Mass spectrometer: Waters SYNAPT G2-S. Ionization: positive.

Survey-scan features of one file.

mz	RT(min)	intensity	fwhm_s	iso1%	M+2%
163.1102	10.62	1.2e3	11	-	-
152.0604	10.62	8.9e2	13	-	-
133.1001	10.62	6.9e2	19	-	-
896.7341	10.62	4.9e2	31	-	-
454.3024	10.62	4.8e2	17	-	-
235.1671	10.62	4.7e2	62	-	-
600.4651	10.62	4.3e2	32	-	-
347.2341	10.66	1.3e3	7	-	-
503.3475	10.66	1.3e3	12	-	-
121.1003	10.66	1.2e3	11	-	-
145.0995	10.66	1.2e3	9	-	-
209.1301	10.66	1.2e3	12	-	-
183.1154	10.66	1.2e3	9	-	-
179.0831	10.66	1.1e3	9	-	-
271.2026	10.66	1.0e3	15	-	-
431.2893	10.66	1.0e3	9	-	-
173.1304	10.66	1.0e3	13	-	-
367.2606	10.66	1.0e3	14	-	-
301.2121	10.66	1.0e3	9	-	-
375.2629	10.66	8.7e2	17	-	-
175.1465	10.66	8.7e2	19	-	-
297.2173	10.66	8.6e2	9	-	-
413.2824	10.66	8.0e2	21	-	-
598.3948	10.66	7.7e2	23	-	-
119.0853	10.66	7.4e2	13	-	-
187.1461	10.66	6.7e2	29	-	-
105.0689	10.66	6.5e2	9	-	-
185.1306	10.66	6.3e2	14	-	-
123.1160	10.66	6.2e2	14	-	-
131.0841	10.66	5.8e2	27	-	-
107.0844	10.66	5.8e2	19	-	-
109.1001	10.66	5.4e2	42	-	-
135.1156	10.66	5.1e2	42	-	-
201.1613	10.66	4.1e2	23	-	-
175.1098	10.66	3.5e2	25	-	-
507.3421	10.70	1.3e3	44	-	-
599.4366	10.70	6.2e2	32	-	-
729.5953	10.70	5.6e2	53	-	-
95.0846	10.70	4.8e2	38	-	-
507.3959	10.70	3.6e2	40	-	-
717.5952	10.70	3.3e2	15	-	-
933.7810	10.73	9.6e2	48	94	-
306.2760	10.73	9.3e2	40	-	-
587.4979	10.73	7.0e2	53	-	-
709.4727	10.73	6.9e2	34	49	-
299.2555	10.73	5.8e2	27	-	-
1066.8959	10.73	5.8e2	11	-	-
882.8373	10.73	5.4e2	20	-	-
755.6107	10.73	4.8e2	66	-	-
599.4657	10.73	4.7e2	18	-	-
545.4490	10.73	4.2e2	18	-	-
591.5270	10.73	4.0e2	30	-	-
614.4797	10.73	4.0e2	25	-	-
569.4512	10.73	3.5e2	38	-	-
741.5992	10.73	3.0e2	13	-	-
561.4826	10.77	1.3e3	44	-	-
619.5221	10.77	1.3e3	42	-	-
552.5020	10.77	1.2e3	44	-	-
243.2084	10.77	1.2e3	31	-	-
589.5131	10.77	1.2e3	33	40	-
493.3844	10.77	1.2e3	32	41	-
261.2190	10.77	1.1e3	28	-	-
467.3685	10.77	1.1e3	21	-	-
743.6106	10.77	1.1e3	32	58	-
591.4928	10.77	9.9e2	42	-	-
338.3386	10.77	8.4e2	38	-	-
535.4675	10.77	7.9e2	34	-	-
631.4856	10.77	7.2e2	44	-	-
783.6409	10.77	7.0e2	28	-	-
893.7580	10.77	6.6e2	24	-	-
894.7531	10.77	6.1e2	34	-	-
427.2990	10.77	5.8e2	19	-	-
533.4145	10.77	5.3e2	28	-	-
623.4968	10.77	5.0e2	48	-	-
519.3308	10.77	4.8e2	17	-	-
505.3474	10.77	4.2e2	43	-	-
615.5280	10.77	3.8e2	19	-	-
711.4873	10.77	3.5e2	25	-	-
727.5817	10.77	3.1e2	15	-	-
869.7078	10.81	7.6e2	13	84	-
509.4504	10.81	6.3e2	19	-	-
599.4591	10.81	6.1e2	21	-	-
625.4381	10.81	5.8e2	20	-	-
285.0918	10.81	5.5e2	43	-	-
843.7342	10.81	4.8e2	17	-	-
645.5038	10.81	4.4e2	28	-	-
601.6152	10.81	4.3e2	22	-	-
659.5179	10.81	4.1e2	30	-	-
519.3991	10.81	3.1e2	11	-	-
651.5277	10.84	9.8e2	28	43	-
491.3683	10.84	8.3e2	42	-	-
543.4712	10.84	4.6e2	36	-	-
599.5619	10.84	3.9e2	11	-	-
600.5329	10.88	1.3e3	30	-	-
896.7427	10.88	1.2e3	19	-	-
769.6268	10.88	9.8e2	34	72	-
590.4810	10.88	7.9e2	46	-	-
771.6402	10.88	7.1e2	39	-	-
576.5345	10.88	6.8e2	94	-	-
562.4855	10.88	6.2e2	30	-	-
870.7541	10.88	6.0e2	32	-	-
525.4634	10.88	5.5e2	23	-	-
649.5143	10.88	4.8e2	38	-	-
881.8742	10.88	4.3e2	15	-	-
619.4245	10.88	4.1e2	12	-	-
715.5796	10.88	3.6e2	17	-	-
784.6459	10.88	3.1e2	25	-	-
620.5270	10.92	7.2e2	28	-	-
757.6225	10.92	6.6e2	21	62	-
797.6561	10.92	4.9e2	99	-	-
883.7050	10.92	4.2e2	17	-	-
319.2599	10.95	6.0e2	42	-	-
883.6915	10.95	5.6e2	48	-	-
831.7286	10.95	5.5e2	17	-	-
888.7779	10.95	4.8e2	17	-	-
957.7797	10.95	4.7e2	19	-	-
881.8270	10.95	4.6e2	21	-	-
653.5446	10.95	4.1e2	23	-	-
892.7366	10.95	4.0e2	33	-	-
965.7736	10.95	3.5e2	14	-	-
924.7134	10.95	3.4e2	21	-	-
898.7037	11.01	8.8e2	23	-	-
861.7588	11.01	7.9e2	28	-	-
911.7778	11.01	6.8e2	25	-	-
919.7887	11.01	5.0e2	14	-	-
317.2445	11.01	4.0e2	46	-	-
965.8077	11.01	3.1e2	19	-	-
100.9558	11.05	1.3e3	28	-	-
895.7452	11.05	1.2e3	47	-	-
855.6857	11.05	8.0e2	21	68	-
881.6992	11.05	7.8e2	21	-	-
826.6904	11.05	6.0e2	73	-	-
598.3937	11.05	5.8e2	21	-	-
878.7890	11.05	5.3e2	14	-	-
889.7591	11.05	4.1e2	34	-	-
937.7157	11.08	8.9e2	32	-	-
939.7500	11.08	8.1e2	37	-	-
981.6798	11.08	5.5e2	33	-	-
165.9890	11.08	5.4e2	20	-	-
469.3405	11.08	4.6e2	14	-	-
923.7526	11.08	4.4e2	23	-	-
915.7748	11.08	4.3e2	76	-	-
122.9633	11.08	4.2e2	17	-	-
99.9683	11.08	3.9e2	17	-	-
339.1597	11.08	2.9e2	13	-	-
115.9629	11.08	2.8e2	30	-	-
772.6449	11.08	2.8e2	21	-	-
124.9633	11.12	1.2e3	25	-	-
337.1639	11.12	1.1e3	30	-	-
935.7130	11.12	9.4e2	23	-	-
141.9821	11.12	7.8e2	34	-	-
822.7393	11.12	5.6e2	25	-	-
126.9588	11.12	5.3e2	30	-	-
891.7352	11.12	4.4e2	13	-	-
984.6861	11.12	4.0e2	23	-	-
113.9626	11.12	3.6e2	12	-	-
112.0863	11.19	1.2e3	53	-	-
884.6588	11.19	1.1e3	11	59	-
801.4469	11.19	1.1e3	40	-	-
907.7052	11.19	7.2e2	51	-	-
938.7354	11.19	7.2e2	25	-	-
957.6708	11.19	5.8e2	126	-	-
95.0596	11.19	3.8e2	52	-	-
457.2871	11.19	3.4e2	15	-	-
122.0702	11.23	1.0e3	56	-	-
114.1015	11.23	6.1e2	33	-	-
169.1436	11.23	5.5e2	37	-	-
912.7442	11.23	5.0e2	29	-	-
97.0753	11.23	4.5e2	50	-	-
893.6477	11.23	4.4e2	32	-	-
920.6611	11.23	4.4e2	48	-	-
170.0944	11.23	4.2e2	13	-	-
940.7611	11.23	3.9e2	21	-	-
659.5182	11.23	3.0e2	13	-	-
900.8319	11.27	1.2e3	44	-	-
124.0859	11.27	1.1e3	107	-	-
126.1016	11.27	1.0e3	50	-	-
951.7972	11.27	9.6e2	27	-	-
950.7913	11.27	8.8e2	21	-	-
829.4974	11.27	7.5e2	13	-	-
874.8140	11.27	7.4e2	44	-	-
179.1275	11.27	7.2e2	32	-	-
929.8095	11.27	4.6e2	25	-	-
823.3085	11.27	4.1e2	25	-	-
162.1010	11.27	3.6e2	29	-	-
295.1994	11.27	3.2e2	17	-	-
633.4995	11.27	2.9e2	21	-	-
208.1539	11.27	2.8e2	32	-	-
898.8585	11.30	8.0e2	29	-	-
839.2801	11.30	6.9e2	78	59	-
167.1278	11.30	6.6e2	101	-	-
866.7215	11.30	5.7e2	109	-	-
913.7666	11.30	5.5e2	25	-	-
918.6905	11.30	5.2e2	16	-	-
882.8148	11.30	5.0e2	16	-	-
121.0755	11.30	3.4e2	19	-	-
841.6595	11.34	1.2e3	84	-	-
136.0859	11.34	1.1e3	151	-	-
165.1122	11.34	1.0e3	113	-	-
194.1384	11.34	1.0e3	65	-	-
180.1226	11.34	8.9e2	50	-	-
152.1169	11.34	8.0e2	36	-	-
189.1114	11.34	5.2e2	62	-	-
164.1167	11.34	4.7e2	39	-	-
167.0916	11.34	3.4e2	16	-	-
903.8040	11.37	1.1e3	71	-	-
964.7705	11.37	7.4e2	42	-	-
786.4757	11.37	6.9e2	21	-	-
139.0967	11.37	5.8e2	29	-	-
855.6700	11.37	5.8e2	21	-	-
913.7340	11.37	5.7e2	35	-	-
140.1168	11.37	4.9e2	60	-	-
181.1069	11.37	4.8e2	21	-	-
125.0815	11.37	3.7e2	55	-	-
107.0593	11.37	3.4e2	27	-	-
940.8028	11.37	3.4e2	16	-	-
935.6992	11.43	8.6e2	16	-	-
955.7225	11.43	6.1e2	36	-	-
903.6875	11.43	5.9e2	105	-	-
181.1434	11.43	3.9e2	67	-	-
974.8027	11.43	3.1e2	19	-	-
784.6466	11.43	3.1e2	21	-	-
138.1013	11.47	1.0e3	60	-	-
150.1013	11.47	8.8e2	69	-	-
176.0912	11.47	7.7e2	55	-	-
219.1340	11.47	7.1e2	71	-	-
589.5096	11.47	6.9e2	9	-	-
985.7047	11.47	6.0e2	53	-	-
888.7722	11.47	5.6e2	12	-	-
193.1425	11.47	5.2e2	19	-	-
802.5269	11.47	5.1e2	14	-	-
936.7343	11.47	3.9e2	40	-	-
216.1222	11.47	3.7e2	14	-	-
827.6992	11.47	3.3e2	65	-	-
898.7137	11.50	8.4e2	11	-	-
516.4730	11.50	7.0e2	9	-	-
137.0811	11.50	6.6e2	157	-	-
233.1493	11.50	4.3e2	48	-	-
953.8221	11.50	3.8e2	84	-	-
192.1226	11.54	1.1e3	131	-	-
881.8164	11.54	6.8e2	54	-	-
217.1182	11.54	6.8e2	27	-	-
878.7908	11.54	4.4e2	23	-	-
941.6810	11.54	4.3e2	22	-	-
229.1182	11.54	3.3e2	16	-	-
935.7046	11.57	1.1e3	27	-	-
161.0808	11.57	7.6e2	130	-	-
904.6846	11.57	6.9e2	21	-	-
808.7306	11.57	6.2e2	60	-	-
910.7114	11.57	5.2e2	17	-	-
823.6331	11.57	4.7e2	11	-	-
903.8519	11.57	3.4e2	23	-	-
940.7862	11.61	7.8e2	46	-	-
951.6896	11.61	6.7e2	81	83	-
948.7692	11.61	5.9e2	13	-	-
856.6773	11.61	5.6e2	42	-	-
959.6973	11.61	5.2e2	19	-	-
729.5961	11.61	4.8e2	82	-	-
921.7790	11.61	4.8e2	13	-	-
925.7063	11.61	4.1e2	15	-	-
204.1224	11.65	6.9e2	155	-	-
602.5503	11.65	6.6e2	34	-	-
914.7665	11.65	5.6e2	21	-	-
913.7867	11.65	4.2e2	21	-	-
862.7465	11.65	4.0e2	19	-	-
218.1380	11.65	3.8e2	48	-	-
961.7015	11.65	3.3e2	13	-	-
909.6981	11.68	1.0e3	23	-	-
825.6861	11.68	8.0e2	76	-	-
935.7281	11.68	7.8e2	19	-	-
983.6865	11.68	7.4e2	59	71	-
885.7088	11.68	6.0e2	32	-	-
885.5357	11.68	5.8e2	12	89	-
134.0700	11.68	5.7e2	128	-	-
883.6935	11.68	5.2e2	105	-	-
862.7779	11.68	4.2e2	25	-	-
957.7742	11.68	3.9e2	52	-	-
915.7300	11.68	3.8e2	11	-	-
896.7416	11.72	1.3e3	27	-	-
900.8474	11.72	8.2e2	29	-	-
813.5038	11.72	7.4e2	10	-	-
493.3850	11.72	6.8e2	110	-	-
967.7044	11.72	5.6e2	124	-	-
859.7463	11.72	4.8e2	21	-	-
457.2867	11.72	4.5e2	46	-	-
883.8041	11.72	4.2e2	25	-	-
839.7283	11.72	4.0e2	22	-	-
980.7713	11.72	3.7e2	52	83	-
957.7238	11.72	3.5e2	23	-	-
899.7023	11.72	3.2e2	29	-	-
206.1033	11.72	2.5e2	23	-	-
936.7073	11.75	1.1e3	27	69	-
923.7616	11.75	1.1e3	13	-	-
871.7558	11.75	1.1e3	39	-	-
611.4622	11.75	8.1e2	9	-	-
887.7676	11.75	7.3e2	55	-	-
893.7728	11.75	5.8e2	39	-	-
943.6864	11.75	5.5e2	21	-	-
919.8296	11.75	4.1e2	11	-	-
975.8076	11.75	4.1e2	21	-	-
579.5341	11.75	4.0e2	16	-	-
933.7045	11.75	3.9e2	65	-	-
843.6636	11.75	3.4e2	19	-	-
755.6123	11.75	3.4e2	40	-	-
971.7398	11.79	1.3e3	23	-	-
909.7726	11.79	1.0e3	111	-	-
927.7244	11.79	8.8e2	46	-	-
954.7617	11.79	7.3e2	42	-	-
913.7614	11.79	6.3e2	29	-	-
944.6889	11.79	5.4e2	25	-	-
893.6427	11.79	4.6e2	35	-	-
287.0777	11.79	3.5e2	39	-	-
230.2467	11.79	3.0e2	21	-	-
835.7503	11.85	8.2e2	113	-	-
912.7630	11.85	6.2e2	21	-	-
770.6313	11.85	4.2e2	12	-	-
879.7698	11.85	4.2e2	46	-	-
967.7808	11.85	2.6e2	21	-	-
262.2503	11.88	8.3e2	10	-	-
899.8583	11.88	8.0e2	44	-	-
955.7183	11.88	7.6e2	21	-	-
929.7019	11.88	7.2e2	34	-	-
940.7665	11.88	6.3e2	38	-	-
873.7225	11.88	6.2e2	77	-	-
229.1166	11.88	3.4e2	10	-	-
970.7186	11.92	1.1e3	21	-	-
909.6874	11.92	1.1e3	38	-	-
854.7197	11.92	1.0e3	21	-	-
885.5451	11.92	9.6e2	38	-	-
809.7326	11.92	4.3e2	61	-	-
340.2899	11.92	4.2e2	48	-	-
949.7906	11.96	1.1e3	80	-	-
733.4685	11.96	8.3e2	82	-	-
912.7905	11.96	7.5e2	9	-	-
830.7244	11.96	7.5e2	35	-	-
206.1374	11.96	7.2e2	23	-	-
606.5479	11.96	4.5e2	68	-	-
905.7977	11.96	4.1e2	15	-	-
938.7715	11.99	1.1e3	36	-	-
928.7362	11.99	1.0e3	69	-	-
901.6790	11.99	7.8e2	21	-	-
912.7783	11.99	7.4e2	71	-	-
840.7045	11.99	4.5e2	61	-	-
839.7410	11.99	4.2e2	16	-	-
974.7999	11.99	4.0e2	17	-	-
479.3673	11.99	2.3e2	17	-	-
912.7477	12.03	7.9e2	37	-	-
909.7124	12.03	7.7e2	38	-	-
934.7889	12.03	6.7e2	103	-	-
937.6965	12.03	5.5e2	27	-	-
845.7176	12.03	4.2e2	34	-	-
822.7359	12.03	3.3e2	17	-	-
925.6836	12.07	7.9e2	128	-	-
602.5492	12.07	7.8e2	25	-	-
900.8625	12.07	6.0e2	31	-	-
771.6440	12.07	5.4e2	17	-	-
231.1333	12.07	4.9e2	61	-	-
873.8449	12.07	4.7e2	27	-	-
538.4846	12.07	3.9e2	20	-	-
317.2455	12.07	3.4e2	19	-	-
911.7800	12.10	1.2e3	68	-	-
919.7812	12.10	9.8e2	37	-	-
936.7156	12.10	8.2e2	37	-	-
188.0913	12.10	6.8e2	155	-	-
865.7114	12.10	6.7e2	29	-	-
839.7083	12.10	6.4e2	23	-	-
856.6875	12.10	6.3e2	27	-	-
587.4986	12.10	6.0e2	57	-	-
936.7889	12.10	5.5e2	59	-	-
220.1542	12.10	4.2e2	29	-	-
1003.7200	12.10	2.5e2	21	-	-
177.1118	12.14	8.7e2	137	-	-
965.7888	12.14	8.2e2	29	-	-
924.7162	12.14	7.6e2	107	-	-
849.7592	12.14	5.3e2	101	-	-
995.7381	12.14	5.1e2	57	-	-
886.7120	12.14	4.8e2	59	-	-
977.7240	12.14	3.7e2	48	-	-
169.1436	12.14	3.3e2	39	-	-
196.1537	12.14	3.2e2	14	-	-
985.6982	12.17	8.0e2	14	-	-
872.8403	12.17	7.7e2	115	-	-
842.6595	12.17	7.3e2	42	-	-
939.7825	12.17	6.6e2	33	-	-
297.2147	12.17	6.5e2	98	-	-
856.7959	12.17	6.3e2	21	-	-
882.8157	12.17	5.0e2	21	-	-
1002.7276	12.17	4.0e2	29	89	-
899.9057	12.17	3.7e2	27	-	-
877.6608	12.17	3.5e2	25	-	-
580.5236	12.17	3.3e2	19	-	-
178.1072	12.21	9.0e2	149	-	-
919.6499	12.21	4.9e2	42	-	-
936.7370	12.21	3.9e2	25	-	-
872.7193	12.27	1.2e3	34	-	-
902.7161	12.27	6.8e2	25	-	-
917.7348	12.27	4.6e2	23	-	-
233.1492	12.27	4.1e2	60	-	-
956.7255	12.27	3.6e2	36	-	-
912.7153	12.30	1.0e3	61	-	-
